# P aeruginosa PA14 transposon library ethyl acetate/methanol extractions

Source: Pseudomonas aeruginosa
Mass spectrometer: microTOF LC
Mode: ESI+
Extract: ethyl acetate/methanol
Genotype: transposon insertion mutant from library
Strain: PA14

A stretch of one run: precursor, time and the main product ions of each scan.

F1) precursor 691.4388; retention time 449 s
major [>50%] | 251.0919 269.1039 691.4406
moderate [10-50%] | 99.0423 187.0773 189.0959 205.0883 223.0930 233.0820 252.0941 270.1066 325.1611 459.2715 516.3178 519.2919 628.4549 631.4194 632.4224 688.4786 689.4821
minor [<10%] | 159.0786 517.3305

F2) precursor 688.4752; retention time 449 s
major [>50%] | 251.0923 269.1053 688.4767
moderate [10-50%] | 187.0704 205.0865 233.0806 244.1359 262.1363 270.1087 308.1507 325.1699 459.2682 516.3221 519.2878 628.4572 631.4171 686.4647
minor [<10%] | 153.0562 177.0871 252.1708 575.3506 626.4263

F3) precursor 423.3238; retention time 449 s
major [>50%] | 423.3259
moderate [10-50%] | 149.0220 407.2965
minor [<10%] | 137.0933 167.0355 171.1299 218.1669 242.1008 349.2411 393.3772 408.2819 409.2871

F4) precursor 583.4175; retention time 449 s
major [>50%] | 225.0753
moderate [10-50%] | 161.0588 179.0700 189.0517 207.0655 226.0775
minor [<10%] | 133.0668 151.0787 162.0601 180.0741 197.0818 264.1216 281.1342 398.3358

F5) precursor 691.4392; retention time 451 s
major [>50%] | 251.0894 691.4441
moderate [10-50%] | 161.0923 206.0813 233.0839 252.0950 325.1570 326.1647 459.2724 516.3261 576.3406 628.4628 631.4108 688.4804 689.4858
minor [<10%] | 109.0722 177.0930 205.0810 309.1526 367.1780 579.3151 633.4564

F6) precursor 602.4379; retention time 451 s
major [>50%] | 225.0785 493.2708 602.4378
moderate [10-50%] | 133.0655 161.0633 179.0702 189.0549 207.0644 226.0784 299.1520 433.2596 490.3247 545.3810 600.4301
minor [<10%] | 113.0961 198.0986 281.1446 321.1285 378.1886 488.3048 557.4214 566.3509

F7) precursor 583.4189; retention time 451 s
major [>50%] | 207.0644 225.0782
moderate [10-50%] | 133.0668 151.0746 161.0554 179.0701 189.0531 226.0798 264.1201 281.1390 282.1328
minor [<10%] | 145.0723 165.1218 168.1249 191.1187 198.0897 209.0843 218.1107 236.1282 253.1336 266.1353 405.2357

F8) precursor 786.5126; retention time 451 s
major [>50%] | 346.1658 786.5181
moderate [10-50%] | 198.1166 254.1519 272.1654 282.1452 290.1715 300.1567 318.1688 328.1606 347.1660 364.1815 402.2292 442.2221 443.2070 463.5367 503.2446 554.3486 666.4665 726.4953 727.5157 728.4930

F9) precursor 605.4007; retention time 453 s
major [>50%] | 605.3981
moderate [10-50%] | 161.0560 179.0674 207.0625 225.0756 243.0828 433.2628 545.3843 602.4389 603.4479
minor [<10%] | 117.0751 180.0392 253.1425 297.1547 307.1260 321.1223 337.1838 380.1763 416.2658 434.2465 490.3142 493.2821

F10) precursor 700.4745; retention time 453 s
major [>50%] | 700.4730
moderate [10-50%] | 246.1501 274.1490 302.1360 320.1496 416.2082 528.3205 529.3329 640.4446
minor [<10%] | 98.0611 180.0991 202.1372 228.1397 229.1245 230.1373 257.1284 272.1677 275.1518 284.1237 292.1451 321.1530 641.4451

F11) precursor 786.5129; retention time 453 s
major [>50%] | 786.5168
moderate [10-50%] | 254.1465 255.1364 270.1843 272.1885 273.1466 278.1309 288.1948 300.1628 301.1391 318.1685 328.1466 346.1649 347.1703 364.1726 554.3602 727.5010
minor [<10%] | 122.0864 222.1478 282.1500 552.3328 726.4899

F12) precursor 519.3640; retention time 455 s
major [>50%] | 519.3604
moderate [10-50%] | 407.2386
minor [<10%] | 135.0777 207.1613 221.0470 251.0575 294.9610 295.1099 321.1906 408.2389 409.2380 463.3303 506.5503 516.4146 517.3602

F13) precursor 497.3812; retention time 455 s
major [>50%] | 181.0480
moderate [10-50%] | 109.0652 153.0506 182.0478
minor [<10%] | 79.0560 110.0724 125.0622 135.0376 137.0629 183.0536 199.0551 271.0855 484.8808

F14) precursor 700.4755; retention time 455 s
major [>50%] | 700.4709
moderate [10-50%] | 228.1373 274.1442 303.1397 320.1445 416.2024 528.3263 588.3512 640.4462
minor [<10%] | 164.1068 216.0647 229.1177 246.1521 247.1486 256.1351 276.1464 302.1357 350.1575 360.1523 384.7508 432.3222 584.3983

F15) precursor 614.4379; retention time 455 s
major [>50%] | 614.4316
moderate [10-50%] | 390.1899
minor [<10%] | 137.0554 160.0817 205.1387 211.0509 215.2104 229.0116 240.9534 317.1140 391.2036 446.2424 447.3472 477.4983 502.3019 503.3117 504.3291 558.3668 594.4940

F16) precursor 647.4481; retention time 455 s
major [>50%] | 647.4482
moderate [10-50%] | 535.3199 536.3273
minor [<10%] | 155.0651 163.0714 300.1948 311.0657 346.2680 376.2093 405.2078 423.1865 466.9300 534.2773 537.3126 645.4385

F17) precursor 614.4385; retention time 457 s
major [>50%] | 614.4347
moderate [10-50%] | 372.1654 390.1860 410.3439 502.3148 503.3378
minor [<10%] | 100.0786 180.0991 193.0791 240.9508 277.2811 290.1099 365.9937 391.1792 446.2428 515.3251 536.4163 546.5765 553.5129 612.5015

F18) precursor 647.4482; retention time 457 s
major [>50%] | 647.4493
moderate [10-50%] | 535.3239
minor [<10%] | 130.1600 142.0932 321.1908 423.1607 424.1841 517.3014 536.3281

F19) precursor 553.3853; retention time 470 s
major [>50%] | 313.1854
moderate [10-50%] | 197.1231 314.1855 553.3925
minor [<10%] | 263.2062 298.3456 312.1959 315.1743

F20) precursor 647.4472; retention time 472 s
major [>50%] | 647.4492
moderate [10-50%] | 165.0566 187.0697 190.1204 211.0565 226.1190 379.2473 535.3203 591.3992
minor [<10%] | 193.0538 276.1696 287.1663 294.1318 305.1540 363.1725 378.2301 434.5151 435.2993 475.3285 536.3305 587.4326 645.7787

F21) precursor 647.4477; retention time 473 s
major [>50%] | 647.4477
moderate [10-50%] | 535.3193
minor [<10%] | 164.0824 176.1012 190.1293 195.0657 213.0746 214.0807 217.0927 229.0697 244.2370 294.1367 304.1602 311.0819 328.2432 367.1409 397.8131 490.3474 536.3165 537.3667 589.4471 645.4782

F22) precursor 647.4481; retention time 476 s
major [>50%] | 647.4450
moderate [10-50%] | 167.0679 213.0748 423.2012 535.3179 537.3372
minor [<10%] | 182.0462 185.0773 195.0592 214.0798 229.0697 248.1274 279.1618 304.1561 305.1631 391.2045 424.1925 425.2087 475.1894 536.3317 538.3286 591.3774

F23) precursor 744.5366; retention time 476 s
major [>50%] | 251.0931 269.1053 744.5370
moderate [10-50%] | 177.0837 187.0751 205.0817 223.0900 233.0779 244.1234 252.0948 305.1712 308.1510 381.2191 403.2135 461.2681 463.2190 518.2848 572.3805 575.3525 630.3945 687.4772 742.5276

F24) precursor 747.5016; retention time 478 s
major [>50%] | 251.0928 269.1026 747.4993
moderate [10-50%] | 205.0882 223.0987 233.0807 252.0973 403.2138 575.3596 576.3713 687.4759 744.5425 745.5425
minor [<10%] | 147.0815 189.0878 244.1283 270.1058 463.2318 515.3335 572.3992 627.4433 688.4844

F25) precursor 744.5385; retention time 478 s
major [>50%] | 269.1030 744.5380
moderate [10-50%] | 187.0785 205.0863 223.0985 233.0797 251.0933 262.1467 305.1764 381.2271 460.2646 515.3263 575.3600 684.5162 687.4893 742.5204
minor [<10%] | 252.1000 308.1415 356.8463 572.3839 632.4241 685.5114

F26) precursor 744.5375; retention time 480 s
major [>50%] | 251.0945 269.1030 744.5374
moderate [10-50%] | 189.0833 205.0881 216.1376 233.0790 244.1390 262.1400 270.1047 308.1510 330.1304 381.2250 460.2671 489.3261 515.3276 572.3973 632.4243 680.2206 684.5198 687.4871 742.5212

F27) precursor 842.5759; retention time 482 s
major [>50%] | 842.5817
moderate [10-50%] | 226.1575 272.1634 300.1558 318.1680 328.1552 329.1604 346.1703 347.1782 364.1651 610.4024 782.5621
minor [<10%] | 163.0727 207.1226 211.1267 254.1635 273.1633 319.1629 498.2781 670.4655 730.4638 787.9476

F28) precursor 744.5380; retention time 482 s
major [>50%] | 251.0913 744.5446
moderate [10-50%] | 191.1897 205.0824 216.1017 233.0867 234.1543 242.1057 244.1391 269.1057 308.1477 311.1222 326.1586 330.1306 345.1449 348.1355 460.2693 461.2629 572.3943 633.4182 685.5134 687.4692

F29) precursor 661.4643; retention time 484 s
major [>50%] | 661.4668
moderate [10-50%] | 179.0685 207.0667 225.0776 489.3131 549.3392 601.4449
minor [<10%] | 161.0600 189.0547 197.0760 226.0800 227.0836 243.0818 244.0907 377.1885 437.2109 490.3271 550.3432 551.3321 602.4477 658.5003 659.5069

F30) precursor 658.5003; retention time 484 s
major [>50%] | 225.0775
moderate [10-50%] | 179.0674 207.0601 377.1957 434.2507 489.3177 546.3704 549.3347 601.4356 656.4974 658.5011
minor [<10%] | 161.0616 163.0754 189.0523 197.0840 226.0789 243.0847 265.0809 380.3148 437.2178 490.3132 550.3372

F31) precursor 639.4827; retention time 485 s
major [>50%] | 225.0789
moderate [10-50%] | 151.0717 161.0573 179.0701 207.0660 209.0750 243.0870
minor [<10%] | 113.1300 133.0636 135.0784 163.0878 165.1217 168.1001 190.0627 226.9916 234.9542 238.1403 254.2402 264.1213 637.5861

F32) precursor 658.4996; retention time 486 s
major [>50%] | 225.0756
moderate [10-50%] | 179.0707 189.0536 197.0788 207.0659 243.0866 489.3131 601.4379 602.4398 658.4993
minor [<10%] | 133.0632 161.0553 215.0961 226.0791 265.0714 377.1942 434.2507 460.0970 546.3636 549.3358 655.5092 656.4791

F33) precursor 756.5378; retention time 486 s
major [>50%] | 320.1449 756.5363
moderate [10-50%] | 225.0839 228.1338 247.1278 257.1414 274.1432 275.1311 293.1628 317.1721 321.1547 338.1448 470.7818 472.2663 584.3870 585.3857 644.4051 696.5213 697.5065
minor [<10%] | 137.1304 292.1607 302.1535

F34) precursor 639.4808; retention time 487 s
major [>50%] | 225.0730
moderate [10-50%] | 161.0569 179.0705 193.1413 207.0672 236.1248
minor [<10%] | 121.0605 137.0558 145.0567 147.0441 163.1232 180.0652 190.1195 192.1328 220.1386 226.0818 237.1373 246.1037 264.1223 265.1267 282.1212 355.2169

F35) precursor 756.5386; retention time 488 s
major [>50%] | 756.5356
moderate [10-50%] | 228.1408 229.1255 246.1487 256.1327 274.1500 275.1542 292.1584 302.1359 320.1487 360.1347 472.2574 473.2663 501.3097 532.2839 584.3766 585.3809 644.4078 696.5066
minor [<10%] | 190.0873 201.1206 322.1496

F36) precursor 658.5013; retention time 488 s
major [>50%] | 225.0734 658.4973
moderate [10-50%] | 207.0626 434.2527 546.3600 547.3743
minor [<10%] | 151.0810 161.0665 166.8859 179.0647 226.2123 243.0770 275.1928 337.1940 416.2249 437.2190 463.4226 544.7277 549.3193 601.4470 624.0685 656.4715

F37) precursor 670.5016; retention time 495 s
major [>50%] | 670.5002
moderate [10-50%] | 334.1289 446.2475 558.3712 559.3632
minor [<10%] | 99.0804 186.1201 203.0362 208.1727 211.0982 221.0859 239.0854 324.9155 335.1429 428.2388 447.2490 486.3722 570.4536 649.5840

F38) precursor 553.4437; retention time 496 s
major [>50%] | 181.0474
moderate [10-50%] | 109.0611 153.0510 182.0497 550.6386 551.4140
minor [<10%] | 97.0605 138.0653 171.0633 199.0561 263.1281 298.3516 439.5241

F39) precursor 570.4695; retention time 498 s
major [>50%] | 181.0510
moderate [10-50%] | 182.0555 199.0596 552.5259
minor [<10%] | 153.0563 173.1119 299.3466 401.1654 463.3169 567.4385 568.4003
